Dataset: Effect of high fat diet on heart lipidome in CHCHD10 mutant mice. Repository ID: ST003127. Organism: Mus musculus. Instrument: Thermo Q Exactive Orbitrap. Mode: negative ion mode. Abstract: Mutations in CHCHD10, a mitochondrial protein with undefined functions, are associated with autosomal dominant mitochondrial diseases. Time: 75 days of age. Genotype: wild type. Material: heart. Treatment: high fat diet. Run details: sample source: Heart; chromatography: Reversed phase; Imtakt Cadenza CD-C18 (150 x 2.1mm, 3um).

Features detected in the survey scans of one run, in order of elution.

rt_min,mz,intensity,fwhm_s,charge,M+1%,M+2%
21.62,902.6976,5.9e4,13,1,56,-
21.62,892.5652,5.7e4,7,-,-,-
21.62,866.5497,5.6e4,6,-,-,-
21.64,872.6396,4.3e5,12,1,43,-
21.64,938.6864,1.8e5,9,1,57,28
21.64,864.6663,1.0e5,11,1,49,-
21.66,874.7001,4.9e5,8,1,49,-
21.66,891.6862,1.3e5,9,1,58,-
21.66,720.3716,7.3e4,7,-,-,-
21.67,1007.7333,6.5e5,9,1,58,23
21.67,842.6740,5.5e5,8,1,53,16
21.67,985.6374,1.3e5,13,1,47,-
21.67,848.6952,1.1e5,11,-,-,-
21.67,1029.6474,8.4e4,13,-,-,-
21.67,910.6616,6.8e4,8,-,-,-
21.67,805.6705,6.1e4,9,1,57,-
21.67,686.5777,5.2e4,8,-,-,-
21.69,944.6690,7.0e5,12,1,52,17
21.69,749.5887,7.0e5,9,1,63,18
21.69,995.6673,5.4e5,12,1,57,19
21.69,1012.6568,2.4e5,13,1,58,22
21.69,943.6523,1.6e5,12,-,-,-
21.69,934.6402,1.6e5,13,1,56,-
21.69,911.6614,1.4e5,11,1,54,-
21.69,989.6508,1.3e5,11,1,66,-
21.69,1004.6174,1.1e5,9,1,51,28
21.69,874.6344,8.8e4,9,1,50,-
21.69,973.6721,6.8e4,9,1,79,45
21.69,1002.6284,6.8e4,13,1,55,-
21.69,763.5080,6.6e4,14,-,-,-
21.69,1057.6363,5.5e4,12,1,63,-
21.71,799.6648,4.9e5,9,1,57,13
21.71,1000.7724,1.3e5,11,1,55,-
21.71,1011.6393,8.6e4,12,-,-,-
21.71,214.9258,7.4e4,9,-,-,-
21.71,812.5852,6.0e4,8,1,43,-
21.73,758.6080,6.7e5,9,1,49,16
21.73,782.6079,4.4e5,14,1,52,-
21.73,917.6509,3.0e5,13,1,59,46
21.73,961.6596,2.5e5,14,1,53,21
21.73,1063.6565,1.4e5,13,1,49,-
21.73,1080.6433,9.5e4,15,1,59,-
21.73,859.7616,8.3e4,9,-,-,-
21.73,826.5950,6.9e4,12,1,57,-
21.75,1463.9609,1.1e5,18,1,99,-
21.75,1046.6330,8.5e4,11,1,78,-
21.77,914.6886,2.6e5,11,1,68,21
21.77,1052.7707,2.0e5,10,1,68,-
21.79,1002.7522,5.2e4,10,1,62,-
21.81,700.6029,2.5e5,10,-,-,-
21.81,872.6849,1.3e5,8,-,-,-
21.81,778.6193,8.6e4,10,1,53,-
21.83,1057.7497,2.0e5,11,1,67,-
21.83,827.6386,7.0e4,19,-,-,-
21.85,657.5806,2.5e5,7,1,45,10
21.85,784.6237,1.6e5,13,1,48,-
21.87,640.5901,3.2e5,8,1,42,10
21.87,765.6264,8.4e4,11,1,59,-
21.87,752.6055,5.2e4,11,1,46,46
21.89,701.6063,7.1e5,12,1,46,12
21.89,850.6344,3.8e5,8,1,49,14
21.89,800.6197,3.4e5,10,1,46,13
21.89,674.5873,2.2e5,11,1,42,34
21.89,771.6403,1.4e5,10,1,63,-
21.89,1083.7653,1.0e5,12,1,86,-
21.91,684.6161,7.0e5,11,1,43,11
21.91,704.6218,1.1e5,10,1,67,-
21.91,721.6121,8.4e4,10,1,39,-
21.91,985.7472,7.7e4,10,-,-,-
21.93,720.5773,2.3e5,8,1,47,12
21.93,606.5818,1.5e5,7,1,38,-
21.93,766.5689,7.9e4,8,1,67,-
21.93,731.4493,7.2e4,8,1,46,70
21.93,767.4269,5.3e4,7,-,-,-
21.93,769.4242,5.2e4,7,-,-,-
21.95,791.6420,5.5e4,12,-,-,-
21.97,873.6793,4.3e5,8,1,69,-
21.97,632.5970,7.9e4,10,1,33,-
21.97,879.7014,6.2e4,8,-,-,-
21.99,846.6591,2.4e5,10,1,53,50
21.99,924.6757,1.5e5,8,1,57,21
21.99,746.5942,1.5e5,8,1,55,-
21.99,826.6356,1.2e5,10,-,-,-
21.99,863.7151,5.6e4,11,-,-,-
22.01,873.7097,6.2e5,10,1,38,-
22.01,941.7005,9.7e4,11,1,43,-
22.01,705.5775,9.3e4,7,1,40,-
22.01,494.1065,9.2e4,28,-,-,-
22.01,492.1098,8.8e4,26,-,-,-
22.03,627.5615,3.6e5,11,1,40,31
22.03,891.6988,7.2e4,11,-,-,-
22.03,1149.7975,6.6e4,13,-,-,-
22.05,1059.7656,1.2e5,18,1,79,-
22.05,900.7080,6.1e4,15,1,56,-
22.07,1094.7274,1.6e5,11,1,62,19
22.07,1123.7816,9.2e4,12,1,66,31
22.07,754.6582,8.4e4,10,1,47,-
22.09,848.6789,2.1e5,11,1,46,-
22.09,983.7346,1.9e5,10,1,68,-
22.09,1077.7368,1.5e5,10,1,66,23
22.09,630.5638,9.1e4,11,1,32,20
22.09,1392.9064,7.2e4,12,-,-,-
22.09,271.0550,6.7e4,75,-,-,-
22.11,340.2034,1.2e5,104,-,-,-
22.11,658.5829,8.7e4,7,-,-,-
22.11,865.6689,5.8e4,11,1,56,-
22.11,1193.7998,5.7e4,19,1,94,-
22.13,1028.7707,4.0e5,8,1,75,-
22.13,782.3894,1.4e5,7,1,35,82
22.13,797.3845,9.2e4,5,-,-,-
22.13,600.8967,7.3e4,22,-,-,-
22.13,741.6378,7.2e4,8,-,-,-
22.13,298.1567,5.8e4,20,-,-,-
22.15,1054.7861,2.0e5,9,1,69,-
22.15,312.1724,1.4e5,99,-,-,-
22.15,1391.9019,1.0e5,12,-,-,-
22.15,724.6480,5.4e4,9,1,40,-
22.17,771.4804,2.3e5,8,1,50,66
22.17,791.5419,2.1e5,18,-,-,-
22.17,958.7906,1.3e5,8,1,63,-
22.17,972.8067,1.0e5,8,1,58,-
22.17,396.1465,8.5e4,37,-,-,-
22.17,1103.7528,8.0e4,8,1,66,-
22.17,1120.7430,7.8e4,8,1,61,-
22.17,254.0648,7.7e4,77,-,-,-
22.17,857.6762,7.0e4,11,-,-,-
22.17,814.6322,6.7e4,7,-,-,-
22.17,811.6421,6.1e4,6,-,-,-
22.17,744.5907,5.9e4,7,-,-,-
22.17,986.8213,5.7e4,9,1,74,-
22.17,570.9023,5.4e4,15,1,48,-
22.17,859.5295,5.3e4,7,-,-,-
22.19,715.6211,4.0e5,8,1,39,9
22.19,784.6234,3.5e5,9,1,48,-
22.19,646.6122,3.4e5,9,1,43,-
22.19,634.8823,2.9e5,24,1,42,37
22.19,806.5996,1.8e5,7,1,49,-
22.19,688.6029,1.6e5,8,1,40,-
22.19,633.8864,1.5e5,21,-,-,-
22.19,632.8870,1.2e5,28,-,-,-
22.19,833.7007,1.2e5,7,1,45,-
22.19,807.4579,1.1e5,8,1,62,102
22.19,1516.9336,9.3e4,11,-,-,-
22.19,601.8966,7.9e4,22,-,-,-
22.19,846.6807,7.1e4,7,-,-,-
22.21,1493.9485,5.8e5,11,1,80,-
22.21,698.6310,4.5e5,8,1,39,15
22.21,890.6866,3.3e5,9,1,52,17
22.21,760.6088,3.1e5,12,1,39,14
22.21,916.7025,2.3e5,11,1,56,24
22.21,781.4410,1.7e5,8,1,53,84
22.21,602.8924,1.6e5,21,1,50,-
22.21,745.6325,9.3e4,14,1,52,-
22.21,410.1624,8.8e4,36,-,-,-
22.21,379.1566,7.9e4,38,-,-,-
22.21,728.6428,7.4e4,9,-,-,-
22.21,407.1877,5.7e4,42,-,-,-
22.21,958.6752,5.4e4,8,-,-,-
22.21,1304.1979,5.2e4,7,1,94,89
22.23,1367.9026,3.8e5,9,1,88,39
22.23,745.4637,2.4e5,9,1,48,62
22.23,765.5217,1.5e5,9,-,-,-
22.23,718.5768,6.9e4,8,1,60,-
22.23,718.6375,6.3e4,7,-,-,-
22.23,907.6772,6.0e4,8,-,-,-
22.25,620.5969,7.1e5,8,1,47,9
22.25,734.5924,5.9e5,9,1,48,12
22.25,758.6076,2.9e5,9,1,51,-
22.25,780.5827,2.4e5,11,1,68,-
22.25,807.6836,1.9e5,8,1,49,11
22.25,946.7912,1.7e5,11,1,72,22
22.25,960.8060,1.1e5,13,1,83,-
22.25,667.6679,8.9e4,6,-,-,-
22.25,1418.9212,8.2e4,12,-,-,-
22.25,1085.7811,8.1e4,12,1,87,51
22.25,918.7604,7.4e4,11,1,77,-
22.25,424.1782,7.2e4,37,-,-,-
22.25,1278.1802,6.8e4,6,1,83,-
22.25,755.4938,6.6e4,8,-,-,-
22.25,798.4806,5.7e4,5,-,-,-
22.25,761.5278,5.7e4,9,-,-,-
22.27,1565.9564,4.8e5,18,1,63,37
22.27,1004.7700,3.5e5,8,1,56,21
22.27,932.7764,1.7e5,12,1,70,26
22.27,624.5937,1.3e5,8,1,40,-
22.27,1515.9300,8.3e4,11,-,-,-
22.27,870.7049,5.6e4,11,-,-,-
22.29,887.7239,2.9e5,11,1,65,24
22.29,1030.7841,1.9e5,14,1,57,29
22.29,650.6104,8.7e4,11,-,-,-
22.29,748.4035,6.1e4,6,-,-,-
22.31,786.6357,1.5e5,12,1,43,-
22.31,1415.8996,9.8e4,7,1,76,95
22.31,377.2731,7.1e4,89,-,-,-
22.31,1023.7649,6.3e4,7,1,62,-
22.31,904.7129,6.0e4,8,1,59,-
22.33,1393.9182,5.2e5,9,1,90,-
22.33,248.9220,6.7e4,44,-,-,-
22.35,1419.9339,4.5e5,14,1,95,-
22.35,1541.9481,1.1e5,6,1,82,-
22.35,1569.9751,8.3e4,11,1,84,-
22.35,1441.9147,6.6e4,13,1,87,-
22.35,980.7703,6.1e4,11,1,68,-
22.37,1467.9288,6.3e5,7,1,90,-
22.37,1530.9260,1.3e5,5,1,84,-
22.37,1491.9272,1.1e5,8,1,91,-
22.37,1552.9088,1.1e5,5,1,90,66
22.37,1061.7803,8.7e4,11,1,78,-
22.41,828.6495,2.6e5,9,1,48,15
22.41,1013.7740,1.8e5,13,-,-,-
22.41,726.5604,1.3e5,8,1,62,18
22.41,738.6632,8.4e4,11,1,48,-
22.41,793.6567,6.5e4,8,-,-,-
22.43,985.7479,4.0e5,9,1,69,25
22.43,695.6388,3.1e5,7,1,23,-
22.43,1580.9352,1.5e5,9,1,79,48
22.43,723.6262,1.2e5,8,1,40,-
22.43,789.7706,8.0e4,13,1,44,-
22.45,747.4795,2.7e5,9,2,105,-
22.45,1495.7640,2.6e5,8,1,93,-
22.45,1028.7702,1.3e5,8,1,55,-
22.45,374.2453,1.2e5,9,-,-,-
22.45,453.2872,1.1e5,62,-,-,-
22.45,373.9947,1.1e5,9,2,48,-
22.45,299.2593,7.6e4,56,-,-,-
22.45,407.2817,6.0e4,16,-,-,-
22.47,706.6356,5.5e5,11,1,45,14
22.47,729.6364,2.2e5,8,1,49,13
22.47,1533.9213,1.8e5,11,1,91,-
22.47,685.6105,1.3e5,7,-,-,-
22.47,1496.2182,1.2e5,9,1,91,-
22.47,1585.9347,1.1e5,9,1,104,52
22.47,1014.7830,1.0e5,13,1,54,-
22.47,1579.9129,6.4e4,8,-,-,-
22.49,1037.7795,4.1e5,9,1,76,28
22.49,669.6237,3.4e5,8,1,20,-
22.49,1433.9491,3.2e5,7,1,82,43
22.49,748.6070,1.4e5,6,1,56,-
22.49,702.6172,8.3e4,6,-,-,-
22.49,988.7708,5.9e4,7,-,-,-
22.51,1011.7639,6.1e5,11,1,72,-
22.51,634.6119,3.1e5,8,1,51,10
22.51,763.6033,1.8e5,7,1,78,-
22.51,1369.9174,1.6e5,8,1,84,50
22.51,1151.8125,1.5e5,7,1,55,27
22.51,946.7900,1.0e5,6,-,-,-
22.51,817.6499,9.8e4,7,1,53,-
22.51,974.8221,6.3e4,5,-,-,-
22.51,1063.7939,6.0e4,7,1,74,86
22.53,1493.9434,4.9e5,6,1,114,-
22.53,293.1762,4.6e5,227,-,-,-
22.53,1443.9315,2.8e5,5,1,99,-
22.53,1056.8007,2.7e5,7,1,74,31
22.53,759.7599,1.4e5,13,1,56,-
22.53,1417.9144,6.9e4,4,-,-,-
22.53,1571.9907,6.6e4,9,1,100,-
22.55,1484.9702,8.8e4,5,-,-,-
22.55,1426.9675,6.6e4,5,-,-,-
22.56,779.5989,5.1e5,7,1,53,18
22.56,735.4788,1.3e5,8,2,145,-
22.56,664.6245,8.3e4,7,-,-,-
22.58,609.5571,2.0e5,7,-,-,-
22.58,581.5261,1.8e5,13,1,34,-
22.58,710.4717,1.7e5,8,-,-,-
22.58,664.5883,1.4e5,5,-,-,-
22.58,665.6215,1.0e5,8,-,-,-
22.58,1390.8805,9.8e4,9,-,-,-
22.60,362.2451,6.3e5,10,-,-,-
22.60,1449.7275,2.0e5,7,2,139,-
22.60,362.1194,1.7e5,10,-,-,-
22.60,481.3315,1.2e5,6,-,-,-
22.60,1531.9206,1.2e5,10,-,-,-
22.60,1548.8936,9.8e4,7,-,-,-
22.60,1485.9095,9.5e4,12,-,-,-
22.62,361.9943,6.0e5,10,-,-,-
22.62,1447.7208,4.8e5,10,2,119,-
22.62,1450.2637,1.6e5,6,-,-,-
22.62,849.4684,1.5e5,12,1,65,-
22.62,1432.9387,1.5e5,13,-,-,-
22.62,1486.9242,1.5e5,8,1,73,-
22.62,361.8727,1.4e5,7,-,-,-
22.62,361.7418,5.9e4,7,-,-,-
22.64,1266.9852,1.4e5,60,-,-,-
22.64,1546.8792,1.2e5,9,-,-,-
22.64,1405.9069,1.1e5,8,-,-,-
22.66,736.4867,5.4e5,13,2,90,-
22.66,748.4862,2.8e5,7,2,123,-
22.66,1032.8009,1.5e5,6,1,46,-
22.66,1475.4242,9.5e4,8,-,-,-
22.68,1429.9573,1.0e5,8,-,-,-
22.70,691.0020,6.1e5,316,-,-,-
22.70,720.6515,1.3e5,10,-,-,-
22.70,1446.4859,1.0e5,6,-,-,-
22.72,1365.9752,6.2e5,747,-,-,-
22.72,1520.9569,1.3e5,9,-,-,-
22.72,683.6386,1.3e5,7,-,-,-
22.72,831.8169,1.1e5,9,-,-,-
22.72,761.4940,1.1e5,7,-,-,-
22.72,695.4658,1.0e5,19,-,-,-
22.72,1409.9525,6.2e4,7,1,114,-
22.74,648.6266,3.3e5,9,1,52,-
22.74,857.4749,1.2e5,6,-,-,-
22.74,726.6611,1.1e5,5,-,-,-
22.74,299.2585,7.8e4,8,-,-,-
22.74,1430.9516,6.1e4,6,-,-,-
22.76,684.6064,3.3e5,8,1,46,37
22.76,678.6401,1.5e5,9,1,63,-
22.76,368.4977,7.5e4,8,-,-,-
22.76,776.4333,5.5e4,5,-,-,-
22.76,368.7485,5.2e4,9,-,-,-
22.78,1013.7787,4.5e5,7,1,58,21
22.78,1461.9793,4.4e5,8,1,88,47
22.78,652.6249,3.5e5,7,1,51,-
22.78,749.4916,1.9e5,14,2,45,-
22.78,1040.8026,1.9e5,9,1,55,-
22.78,1550.0044,1.9e5,13,1,67,-
22.78,1400.9552,1.6e5,8,-,-,-
22.78,1371.9306,1.1e5,7,-,-,-
22.78,459.3265,8.4e4,24,-,-,-
22.78,832.8203,8.4e4,12,-,-,-
22.78,407.2809,8.1e4,10,-,-,-
22.78,1548.8909,8.0e4,5,-,-,-
22.78,482.3353,6.5e4,9,-,-,-
22.80,362.4979,2.9e5,12,-,-,-
22.80,1039.7946,1.8e5,10,-,-,-
22.80,581.5257,1.6e5,13,1,28,-
22.80,1512.9919,7.6e4,6,-,-,-
22.82,1449.7354,2.6e5,10,-,-,-
22.82,236.1054,1.4e5,103,-,-,-
22.82,221.1547,1.3e5,124,-,-,-
22.82,698.6125,1.1e5,12,-,-,-
22.82,1451.7436,9.8e4,13,2,124,-
22.84,1455.9734,4.7e5,10,1,95,-
22.84,362.7489,2.7e5,12,-,-,-
22.84,473.2822,2.3e5,37,-,-,-
22.84,1449.6818,1.3e5,8,-,-,-
22.84,792.5523,9.0e4,14,-,-,-
22.84,362.6227,7.7e4,10,-,-,-
22.85,737.4942,6.8e5,9,2,93,-
22.85,1451.1318,4.5e5,13,1,54,-
22.85,1481.9800,2.8e5,10,1,86,-
22.85,1477.1921,2.7e5,10,-,-,-
22.85,481.3319,1.3e5,19,-,-,-
22.85,689.0053,1.2e5,122,-,-,-
22.85,294.1792,1.1e5,140,-,-,-
22.85,369.2524,1.1e5,12,-,-,-
22.85,1166.9905,5.5e4,19,-,-,-
22.87,833.4728,2.9e5,21,1,53,-
22.87,801.8072,2.0e5,12,1,68,-
22.87,369.0015,1.2e5,10,-,-,-
22.87,750.4980,1.0e5,6,2,59,-
22.87,1549.9019,9.3e4,12,-,-,-
22.87,1451.3906,9.2e4,12,-,-,-
22.87,1489.9445,9.2e4,9,-,-,-
22.87,901.8955,5.5e4,13,-,-,-
22.89,859.4892,9.4e4,20,-,-,-
22.89,474.2855,8.6e4,20,-,-,-
22.91,690.0052,2.1e5,159,-,-,-
22.91,1476.2425,1.1e5,7,-,-,-
22.91,917.8906,6.7e4,7,-,-,-
22.93,692.0014,6.9e5,317,-,-,-
22.93,708.6513,5.5e5,7,1,54,17
22.93,1437.9788,5.4e5,11,1,80,-
22.93,1431.9733,1.9e5,14,1,106,-
22.93,740.6768,1.5e5,6,1,38,-
22.93,1412.9617,1.3e5,6,-,-,-
22.93,632.9381,7.2e4,9,-,-,-
22.93,1553.0284,5.9e4,12,-,-,-
22.95,666.6399,1.2e5,6,1,45,-
22.95,725.6425,6.3e4,6,-,-,-
22.95,309.1706,6.1e4,15,-,-,-
22.95,821.5651,5.7e4,38,-,-,-
22.97,1491.0184,1.1e5,9,-,-,-
22.97,380.2720,8.0e4,100,-,-,-
22.97,1448.1150,5.5e4,15,-,-,-
22.99,1407.9718,5.5e5,11,1,95,-
22.99,1433.9868,3.5e5,19,1,86,-
22.99,1373.9485,1.0e5,8,1,89,-
23.01,1457.9836,5.8e5,15,1,83,-
23.01,363.0012,1.0e5,23,-,-,-
23.01,1086.8099,7.1e4,12,-,-,-
23.01,873.8645,6.7e4,7,1,77,-
23.01,1452.7543,6.1e4,8,2,127,-
23.03,766.5391,6.2e5,5,1,59,-
23.03,854.5910,3.7e5,5,1,51,20
23.03,774.5445,3.4e5,5,1,50,26
23.03,1198.8772,3.0e5,9,1,79,43
23.03,878.5917,2.4e5,5,1,53,-
23.03,830.5921,2.2e5,5,1,64,-
23.03,804.5764,1.8e5,5,1,57,-
23.03,885.5504,1.7e5,5,-,-,-
23.03,746.5138,1.6e5,7,-,-,-
23.03,1224.8932,1.5e5,9,1,97,-
23.03,750.5445,1.4e5,6,1,63,-
23.03,880.6059,1.3e5,6,-,-,-
23.03,747.5165,1.3e5,7,-,-,-
23.03,762.5070,1.2e5,6,1,59,-
23.03,772.5296,9.3e4,8,-,-,-
23.03,826.5610,9.2e4,9,-,-,-
23.03,363.2533,7.7e4,12,-,-,-
